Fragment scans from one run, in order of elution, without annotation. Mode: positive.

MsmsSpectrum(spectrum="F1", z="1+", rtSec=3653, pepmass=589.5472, mz_values=[135.129,247.248,250.989,273.199,279.313,283.279,309.359,313.344,365.302,406.166,417.415,444.471,453.258,519.607,529.188,554.759,557.185,560.540,567.570,571.066,571.860,572.837], intensity_values=[15,16,14,28,100,62,33,33,18,39,19,20,24,14,13,76,42,49,36,56,44,35])

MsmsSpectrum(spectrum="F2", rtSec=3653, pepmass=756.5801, mz_values=[95.084,97.100,109.100,121.100,123.115,135.115,149.130,184.071,275.270,292.296,293.280,339.285,363.284,364.288,365.292,367.316,390.272,393.328,418.302,615.563,697.506], intensity_values=[2,2,2,2,1,2,1,8,1,3,3,14,2,4,3,100,19,2,2,3,2])

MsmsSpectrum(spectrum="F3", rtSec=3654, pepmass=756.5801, mz_values=[183.980,292.290,339.280,364.272,365.298,367.296,390.237,391.183,392.274,393.294,394.302,418.314,551.640,615.593,696.763,697.550,698.216,711.784,712.623,713.659,737.722,738.663], intensity_values=[3,2,3,5,2,27,100,1,7,9,5,16,2,16,3,40,2,2,8,1,3,20])

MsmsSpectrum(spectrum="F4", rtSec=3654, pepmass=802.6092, mz_values=[183.978,184.909,339.293,389.369,411.395,414.304,458.342,509.144,534.373,617.597,639.729,661.666,679.555,704.668,759.608,760.695,784.682], intensity_values=[42,2,1,2,2,7,1,6,1,1,3,21,8,1,100,3,4])

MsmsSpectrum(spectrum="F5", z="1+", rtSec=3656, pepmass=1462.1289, mz_values=[339.306,340.292,364.346,365.343,368.364,392.268,393.214,462.330,589.654,590.545,591.547,713.680,714.587,730.604,731.639,732.613,953.905,954.904,981.027,981.867,982.906,1321.195], intensity_values=[10,7,11,5,3,28,15,3,11,11,9,5,3,58,100,56,7,5,5,14,17,3])

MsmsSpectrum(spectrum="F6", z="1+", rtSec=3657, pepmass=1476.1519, mz_values=[392.327,420.414,604.964,605.643,606.675,629.598,660.172,717.057,730.611,732.693,744.571,746.474,758.771,759.827,760.652,774.557,837.458,874.676,969.012,996.928,1023.081,1335.128], intensity_values=[12,2,10,94,6,3,2,2,53,3,6,100,3,3,3,2,2,3,2,4,3,2])

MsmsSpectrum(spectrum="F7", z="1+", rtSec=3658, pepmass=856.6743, mz_values=[184.026,411.340,488.402,535.427,543.349,547.864,563.516,575.599,588.488,616.413,671.673,673.774,701.680,769.593,774.698,796.737,797.698,798.696,801.393,825.949,838.562,839.384], intensity_values=[100,4,4,4,3,5,8,4,4,4,7,7,3,6,5,11,11,10,3,4,33,4])

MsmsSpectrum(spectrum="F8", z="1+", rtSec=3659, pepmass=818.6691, mz_values=[184.116,185.109,371.155,493.206,494.979,496.272,506.306,509.394,525.372,550.455,606.409,633.788,634.522,635.711,695.639,759.530,760.833,775.495,777.543,799.877,800.629,801.983], intensity_values=[16,4,6,1,1,3,4,2,5,2,2,9,2,2,19,100,7,14,2,4,17,6])

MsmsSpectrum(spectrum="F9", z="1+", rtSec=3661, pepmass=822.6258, mz_values=[183.979,184.792,508.506,554.418,639.522,681.576,762.824,763.628], intensity_values=[100,2,2,9,3,7,2,12])

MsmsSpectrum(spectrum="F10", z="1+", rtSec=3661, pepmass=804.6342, mz_values=[91.053,93.069,95.084,107.084,117.068,119.084,120.964,121.099,124.998,131.084,133.099,145.099,164.006,184.071,185.074,186.075,322.342,385.268,420.317,641.577,663.554,761.529], intensity_values=[2,3,2,2,1,2,2,1,3,3,1,2,3,100,17,7,6,32,7,2,2,4])

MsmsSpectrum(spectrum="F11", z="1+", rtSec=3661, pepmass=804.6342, mz_values=[184.042,185.204,186.025,262.273,340.371,359.441,385.343,420.424,421.257,456.309,545.567,616.677,624.740,642.608,660.624,663.646,680.531,681.595,761.686,786.664,788.015,798.702], intensity_values=[26,5,4,6,4,6,32,100,5,4,5,7,10,5,5,10,9,10,42,44,8,4])

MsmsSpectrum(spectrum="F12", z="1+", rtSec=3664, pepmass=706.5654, mz_values=[95.084,97.100,99.116,109.100,113.131,124.998,184.071,185.074,239.233,257.244,282.275,294.312,295.315,297.274,313.269,314.273,315.276,342.305,392.287,393.290,394.294,565.547], intensity_values=[2,1,2,2,1,2,100,2,2,1,4,1,1,1,14,20,11,1,2,3,2,28])

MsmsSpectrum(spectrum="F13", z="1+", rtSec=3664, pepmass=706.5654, mz_values=[184.015,232.864,364.298,450.460,561.542,562.245,565.853,579.096,608.843,616.436,645.057,659.562,663.397,689.333,692.226,706.574], intensity_values=[25,3,4,3,4,6,5,8,3,6,4,6,3,5,5,100])

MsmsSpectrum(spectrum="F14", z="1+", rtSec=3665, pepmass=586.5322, mz_values=[97.918,133.084,186.981,266.069,313.269,323.967,324.096,334.909,401.657,522.109,569.426], intensity_values=[24,35,18,19,100,27,21,19,19,22,70])

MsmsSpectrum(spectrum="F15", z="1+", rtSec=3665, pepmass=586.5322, mz_values=[123.123,135.118,149.110,234.061,258.843,279.154,304.274,344.195,400.073,458.351,568.556,569.562,584.096], intensity_values=[6,7,13,8,14,24,25,11,8,11,100,24,8])

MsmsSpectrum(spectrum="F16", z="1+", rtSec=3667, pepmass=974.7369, mz_values=[119.907,136.144,222.820,255.810,266.281,284.291,386.423,561.731,566.230,583.677,584.598,632.624,682.985,759.540,780.036,934.231], intensity_values=[5,5,4,6,11,23,5,5,6,6,6,100,7,6,6,5])

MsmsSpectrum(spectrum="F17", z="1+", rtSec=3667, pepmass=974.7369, mz_values=[598.696,603.610,615.653,636.236,650.744,686.805,690.776,784.819,790.671,793.995,794.796,812.803,846.282,851.984,864.483,912.888,914.396,918.516,919.717,932.755,956.715,957.722], intensity_values=[9,7,7,8,100,6,6,8,8,7,8,12,7,7,8,6,23,5,18,9,75,13])

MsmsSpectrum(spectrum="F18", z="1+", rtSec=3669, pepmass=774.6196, mz_values=[183.992,184.989,186.100,462.257,504.446,505.425,506.509,509.431,533.486,534.519,633.649,731.596], intensity_values=[100,25,8,1,2,4,1,1,1,2,2,4])

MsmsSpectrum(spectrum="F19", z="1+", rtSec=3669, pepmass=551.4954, mz_values=[95.084,97.100,99.079,99.116,109.100,111.115,123.115,125.131,137.131,139.146,151.146,165.161,179.177,184.070,221.223,239.233,439.196,495.259,551.495], intensity_values=[44,14,1,1,31,5,18,3,9,1,4,3,1,1,5,25,1,3,100])

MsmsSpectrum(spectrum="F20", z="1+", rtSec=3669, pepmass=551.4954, mz_values=[123.154,125.086,137.062,139.052,165.187,221.236,239.141,495.272], intensity_values=[7,3,6,2,2,9,100,14])

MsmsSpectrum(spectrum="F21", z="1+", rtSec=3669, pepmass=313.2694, mz_values=[93.069,95.084,97.100,101.058,103.074,107.084,109.100,111.115,117.089,121.100,123.115,135.115,137.131,139.110,145.120,149.130,151.146,159.136,187.166,239.233,257.244,313.269], intensity_values=[2,57,18,2,9,2,34,3,5,2,15,2,5,1,3,2,2,2,2,7,24,100])

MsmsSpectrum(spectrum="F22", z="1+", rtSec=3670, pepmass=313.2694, mz_values=[83.095,89.029,97.101,107.125,111.098,123.110,137.143,165.137,187.085,221.208,239.137,240.251,257.198,295.259,296.197], intensity_values=[15,3,8,2,5,10,9,2,4,8,80,2,100,2,1])

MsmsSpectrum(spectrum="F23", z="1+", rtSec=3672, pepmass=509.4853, mz_values=[94.867,95.084,97.100,99.116,104.106,109.100,111.115,113.131,123.115,127.147,137.130,141.162,151.146,184.070,193.193,211.202,229.213,266.261,269.244,277.332,435.134,509.486], intensity_values=[3,41,19,15,4,30,14,7,21,8,14,4,4,5,6,40,11,3,19,3,3,100])

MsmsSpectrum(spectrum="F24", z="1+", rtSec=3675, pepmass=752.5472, mz_values=[93.069,95.084,97.064,97.100,107.084,109.100,120.964,121.099,135.115,145.996,164.006,184.070,185.074,307.295,361.269,389.299,392.287,441.231,445.262,589.546,611.528,709.504], intensity_values=[9,19,10,9,9,12,74,17,16,14,100,23,8,45,24,13,11,32,8,29,28,74])

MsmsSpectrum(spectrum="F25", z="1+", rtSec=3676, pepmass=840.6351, mz_values=[183.997,207.840,491.097,502.342,514.315,516.481,517.207,524.133,543.394,544.286,548.140,633.747,655.493,728.568,751.951,776.958,779.511,781.675,783.719,811.215,822.864,837.529], intensity_values=[100,2,2,2,1,2,3,2,3,3,3,1,2,2,1,4,2,6,1,4,2,2])

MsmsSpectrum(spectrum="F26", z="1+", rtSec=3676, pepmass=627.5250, mz_values=[121.100,131.084,133.099,147.115,161.130,173.130,175.145,185.130,199.145,201.160,211.145,213.161,215.176,223.144,227.176,269.223,283.238,293.222,311.232,329.243,385.268,627.525], intensity_values=[7,7,5,5,6,8,7,6,8,6,6,12,7,5,13,21,16,40,100,8,9,73])

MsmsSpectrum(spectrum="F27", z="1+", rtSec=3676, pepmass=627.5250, mz_values=[175.108,185.110,199.129,239.167,259.125,269.152,278.337,293.142,311.228,313.324,315.243,341.373,343.307,349.197,385.218,387.328,535.579,553.539,567.307,609.588,623.188,625.273], intensity_values=[8,12,11,13,6,30,8,39,100,8,9,96,6,9,51,15,28,12,9,78,6,7])

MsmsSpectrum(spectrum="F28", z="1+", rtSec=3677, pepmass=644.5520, mz_values=[161.097,216.259,266.315,279.258,359.220,415.450,420.482,422.404,434.321,455.242,457.263,459.441,518.717,540.346,585.622,586.594,598.617,608.984,609.707,615.785,626.636,627.526], intensity_values=[4,6,4,7,10,8,6,4,5,6,5,18,5,7,10,13,5,10,6,15,100,37])

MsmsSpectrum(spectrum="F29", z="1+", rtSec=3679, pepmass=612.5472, mz_values=[98.883,99.955,137.876,199.788,206.877,241.847,264.264,285.001,352.729,355.063,356.062,357.062,402.986,481.102,532.315,600.809,602.330], intensity_values=[2,3,3,2,3,3,100,3,3,5,6,12,3,3,3,3,3])

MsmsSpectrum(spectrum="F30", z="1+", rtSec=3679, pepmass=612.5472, mz_values=[264.234,265.113,267.008,283.293,285.284,313.255,325.975,339.258,355.046,356.152,357.078,366.324,367.317,373.164,374.136,387.377,388.416,552.477,577.545,594.576,595.624,603.807], intensity_values=[87,2,2,2,3,94,1,100,8,7,12,6,2,1,3,1,2,1,85,10,70,2])

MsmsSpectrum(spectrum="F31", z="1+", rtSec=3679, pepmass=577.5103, mz_values=[93.069,95.084,97.100,99.079,107.084,109.100,111.116,121.100,123.115,125.131,135.115,137.131,149.130,151.146,163.146,165.162,177.161,221.223,239.234,247.239,265.249,577.511], intensity_values=[4,48,22,2,5,35,9,14,19,3,15,9,8,5,4,5,2,3,13,7,19,100])

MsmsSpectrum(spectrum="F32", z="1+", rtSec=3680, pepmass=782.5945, mz_values=[95.084,97.100,109.099,119.084,121.100,123.115,146.980,184.071,264.265,362.271,363.272,389.299,390.302,391.306,393.330,577.483,577.557,599.478,599.556,641.581,723.521,782.588], intensity_values=[5,2,2,2,2,2,84,100,5,4,2,6,9,7,5,9,29,19,9,11,64,5])

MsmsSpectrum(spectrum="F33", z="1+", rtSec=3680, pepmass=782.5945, mz_values=[184.014,405.418,461.445,496.374,599.522,622.609,631.411,670.686,723.626,766.182,773.290,779.267,780.724], intensity_values=[10,5,16,11,18,18,6,10,100,6,18,10,13])

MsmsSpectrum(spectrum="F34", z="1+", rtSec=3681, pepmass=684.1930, mz_values=[149.043,167.053,221.082,223.061,225.040,239.092,266.996,281.048,285.006,299.058,324.982,341.014,342.015,355.066,356.067,359.024,360.024,400.980,418.990,429.083,430.084,474.998], intensity_values=[45,9,44,8,38,21,5,15,31,19,5,72,11,50,8,100,15,15,8,20,4,5])

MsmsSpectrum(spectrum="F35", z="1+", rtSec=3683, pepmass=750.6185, mz_values=[184.016,185.077,294.232,511.507,566.697,625.658,626.675,704.617,706.651,708.508,720.139,731.717], intensity_values=[100,18,1,2,1,3,4,1,2,1,1,1])

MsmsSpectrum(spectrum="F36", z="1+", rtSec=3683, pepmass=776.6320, mz_values=[104.106,124.998,146.980,184.071,185.074,186.075,652.591], intensity_values=[1,2,2,100,23,10,10])

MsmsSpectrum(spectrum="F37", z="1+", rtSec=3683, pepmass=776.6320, mz_values=[184.020,184.971,186.038,392.287,591.720,630.707,635.654,652.636,653.328,733.594,758.581], intensity_values=[100,26,10,2,2,1,3,89,2,7,2])

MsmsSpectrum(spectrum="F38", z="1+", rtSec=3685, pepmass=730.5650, mz_values=[95.084,97.100,109.100,111.115,121.099,123.115,135.115,149.130,247.238,265.249,266.281,294.311,339.284,364.256,367.315,392.287], intensity_values=[3,3,3,1,3,1,3,2,2,3,1,7,100,3,18,16])

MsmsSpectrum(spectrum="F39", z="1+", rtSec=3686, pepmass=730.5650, mz_values=[339.280,364.236,367.324,392.276,420.339,712.620], intensity_values=[23,16,6,100,1,14])

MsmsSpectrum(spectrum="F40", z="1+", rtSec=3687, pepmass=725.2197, mz_values=[361.286,364.307,365.381,425.398,439.522,451.734,479.584,543.047,577.633,578.699,583.691,600.615,601.690,626.788,627.576,666.551,667.382,681.541,682.521,706.695,707.519,718.382], intensity_values=[24,100,6,11,5,5,4,5,18,17,7,28,20,5,6,41,6,49,33,20,24,3])

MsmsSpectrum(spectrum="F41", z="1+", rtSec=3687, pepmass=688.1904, mz_values=[149.043,151.039,221.081,223.077,225.040,227.036,287.003,341.013,342.014,343.010,344.011,345.009,356.065,357.063,359.031,359.048,360.024,361.021,362.021,363.019,431.080,433.078], intensity_values=[44,21,35,31,27,25,20,20,23,68,27,29,20,63,33,32,34,100,42,48,29,23])

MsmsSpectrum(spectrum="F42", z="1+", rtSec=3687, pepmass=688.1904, mz_values=[194.031,295.308,321.319,431.085,432.132,433.151,436.132,478.878,518.860,629.585,671.791,685.541], intensity_values=[19,14,28,20,100,34,15,21,28,75,91,56])

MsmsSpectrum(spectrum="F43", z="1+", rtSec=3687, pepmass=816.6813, mz_values=[98.983,104.106,124.998,184.071,185.074,186.075,187.079], intensity_values=[2,1,7,100,26,15,1])

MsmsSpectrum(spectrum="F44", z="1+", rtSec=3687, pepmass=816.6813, mz_values=[183.986,184.992,185.985,187.098,631.488,633.813,757.538,758.591,773.609,786.918,794.645,796.923,798.815,807.220,816.677], intensity_values=[100,28,14,1,5,2,21,1,7,1,2,1,33,4,18])

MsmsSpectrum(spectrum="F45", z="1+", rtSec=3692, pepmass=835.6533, mz_values=[146.980,184.071,612.599,630.609,652.591,776.582,835.656], intensity_values=[14,1,3,2,100,30,3])

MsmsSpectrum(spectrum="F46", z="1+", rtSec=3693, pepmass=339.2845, mz_values=[93.069,95.084,97.063,97.100,107.084,109.100,111.079,111.115,121.099,123.115,125.094,135.115,137.130,139.110,149.130,151.146,153.125,163.146,165.161,247.238,265.248,339.284], intensity_values=[31,89,16,68,33,56,13,19,69,19,11,56,7,11,28,5,6,11,4,13,11,100])

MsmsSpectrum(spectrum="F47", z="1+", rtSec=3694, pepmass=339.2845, mz_values=[109.063,111.032,121.047,125.094,135.097,137.125,149.145,151.197,163.147,167.176,174.120,177.224,181.084,191.150,195.174,199.130,209.178,223.193,247.240,265.191,266.047,321.348], intensity_values=[7,10,10,6,21,4,19,4,5,2,3,9,3,5,4,3,3,3,87,100,6,4])

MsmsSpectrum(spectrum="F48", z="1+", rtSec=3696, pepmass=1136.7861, mz_values=[273.117,390.119,425.249,534.398,632.763,637.452,649.057,649.726,650.840,696.286,703.716,707.238,793.961,832.607,951.794,989.810,1007.325,1077.466,1079.108,1086.853,1118.978,1119.818], intensity_values=[26,44,14,17,56,19,14,25,22,14,32,44,33,38,24,15,19,27,19,22,100,43])

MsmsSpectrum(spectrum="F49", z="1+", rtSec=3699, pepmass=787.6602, mz_values=[184.108,185.232,294.009,493.356,503.393,549.942,663.537,685.749,727.604,728.592,779.406], intensity_values=[100,6,4,8,4,3,17,8,12,28,31])

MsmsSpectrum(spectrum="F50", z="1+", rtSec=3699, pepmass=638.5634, mz_values=[117.843,272.086,283.259,310.306,311.288,311.312,339.284,353.347,354.354,355.335,371.358,372.361,449.946,603.524,620.608,621.591], intensity_values=[2,2,100,68,78,56,6,24,22,10,40,47,2,3,24,5])

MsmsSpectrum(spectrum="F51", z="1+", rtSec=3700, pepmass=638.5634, mz_values=[283.255,310.385,311.256,339.271,353.329,354.364,356.324,371.314,603.565,620.629,621.587,622.501], intensity_values=[23,1,31,49,21,24,2,3,31,100,35,1])

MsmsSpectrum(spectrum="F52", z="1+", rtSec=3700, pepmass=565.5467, mz_values=[95.084,97.100,99.116,109.100,111.115,113.131,123.115,127.147,137.130,151.148,239.233,257.246,267.263,281.291,282.275,297.274,299.301,309.322,310.306,327.332,377.377,565.555], intensity_values=[30,17,6,23,8,4,15,6,7,4,17,4,12,29,100,12,43,23,92,46,3,40])

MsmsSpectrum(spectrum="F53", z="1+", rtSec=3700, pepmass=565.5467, mz_values=[122.915,140.882,155.163,169.137,183.129,197.209,211.268,225.211,253.269,281.325,282.998,291.322,297.140,309.328,335.389,361.161,453.718,473.527,477.000,499.395,507.321,509.379], intensity_values=[4,23,33,17,38,24,21,4,70,17,3,60,23,100,8,5,10,8,4,5,10,8])

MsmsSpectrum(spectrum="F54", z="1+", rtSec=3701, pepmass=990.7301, mz_values=[330.917,388.286,390.026,425.126,426.023,453.517,531.373,574.402,648.802,810.763,825.806,828.725,912.661,930.902,932.614,933.613,934.823,950.058,958.734,963.822,972.896,990.742], intensity_values=[18,26,50,47,100,18,21,16,41,25,23,19,39,62,27,15,55,16,34,16,87,90])

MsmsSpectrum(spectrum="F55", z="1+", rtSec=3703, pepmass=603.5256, mz_values=[93.069,95.084,97.100,99.079,107.084,109.100,111.079,111.115,121.099,123.115,135.115,137.130,139.110,149.130,151.146,153.125,163.146,165.161,177.161,247.238,265.249,603.525], intensity_values=[13,70,42,4,15,49,5,19,45,22,45,8,6,23,9,4,10,8,5,20,38,100])

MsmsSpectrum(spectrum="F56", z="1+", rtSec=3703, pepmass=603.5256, mz_values=[135.127,163.062,177.204,191.071,233.072,247.269,248.315,263.217,265.188,266.169,293.266,319.223,321.297,323.268,337.232,339.266,511.532,529.612,530.625,547.556,585.772,586.596], intensity_values=[7,5,4,8,3,24,3,4,100,14,6,4,36,5,3,25,11,57,4,10,5,3])

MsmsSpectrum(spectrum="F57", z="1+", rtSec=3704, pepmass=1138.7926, mz_values=[328.991,388.928,487.287,498.346,548.355,651.803,654.782,692.071,770.595,792.620,797.058,856.521,886.549,927.539,1046.709,1051.556,1076.203,1079.242,1112.049,1119.801,1120.994,1124.627], intensity_values=[17,12,12,57,16,10,12,13,10,21,15,22,11,14,27,14,16,22,10,33,100,14])

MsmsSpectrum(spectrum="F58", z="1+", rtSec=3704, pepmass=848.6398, mz_values=[184.027,354.279,397.244,438.400,482.079,524.433,526.386,538.157,566.349,605.647,612.742,636.521,665.613,668.607,718.793,720.932,750.704,774.190,788.843,789.672,790.509,841.779], intensity_values=[100,3,5,3,2,2,8,6,4,8,5,4,5,7,3,5,10,5,22,17,4,7])

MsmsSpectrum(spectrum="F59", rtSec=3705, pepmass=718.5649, mz_values=[184.052,221.209,265.096,323.331,349.394,426.102,448.320,458.895,535.624,577.464,582.377,587.297,627.654,661.693,695.048], intensity_values=[100,11,6,6,11,15,11,4,10,12,6,12,5,20,5])

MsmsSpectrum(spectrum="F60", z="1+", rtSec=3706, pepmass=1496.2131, mz_values=[720.722,721.665,722.637,746.731,747.671,748.646,749.684,750.682,760.720,761.801,762.724,763.662,774.703,775.702,776.756,789.782,833.770,872.718,930.806,931.800,1436.211,1437.319], intensity_values=[5,5,1,10,15,100,17,3,2,2,17,3,5,7,1,1,2,1,2,8,2,5])

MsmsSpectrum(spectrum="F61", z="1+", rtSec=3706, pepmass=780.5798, mz_values=[91.053,93.069,95.084,105.068,107.084,109.100,117.068,119.084,121.099,129.053,131.083,133.099,147.114,164.006,184.070,203.176,322.341,361.268,389.299,392.286,420.317,737.538], intensity_values=[11,13,14,13,12,9,8,17,14,14,9,11,9,10,21,20,34,100,63,11,44,10])

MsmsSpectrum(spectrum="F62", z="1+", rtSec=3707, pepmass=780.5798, mz_values=[184.084,361.225,364.292,368.358,389.340,392.278,393.176,420.306,421.381,476.353,591.624,597.560,639.632,656.711,657.655,721.528,722.622,737.494,738.238,751.194,762.662,763.419], intensity_values=[3,22,1,1,9,28,1,100,2,2,1,2,3,2,4,29,3,45,1,4,34,2])

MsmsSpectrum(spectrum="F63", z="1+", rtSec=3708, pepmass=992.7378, mz_values=[331.021,388.144,389.025,390.078,427.734,604.114,724.739,784.104,808.678,809.644,820.884,829.572,876.937,931.731,932.639,933.598,934.745,945.945,949.357,965.078,973.611,974.816], intensity_values=[11,15,39,8,10,12,9,6,7,6,7,6,9,6,17,100,50,7,9,7,9,28])

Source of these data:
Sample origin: Homo sapiens
MS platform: LTQ Orbitrap Velos
This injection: strain: Calu-3; time: 12 h; extract: MPLEx chloroform/methanol, organic phase (lipids); treatment: pandemic H1N1 influenza virus (Cal04); method: lipidomics LC-MS/MS, positive mode, C18 column, LTQ Orbitrap Velos; material: cultured lung cells, lipid extract
Title: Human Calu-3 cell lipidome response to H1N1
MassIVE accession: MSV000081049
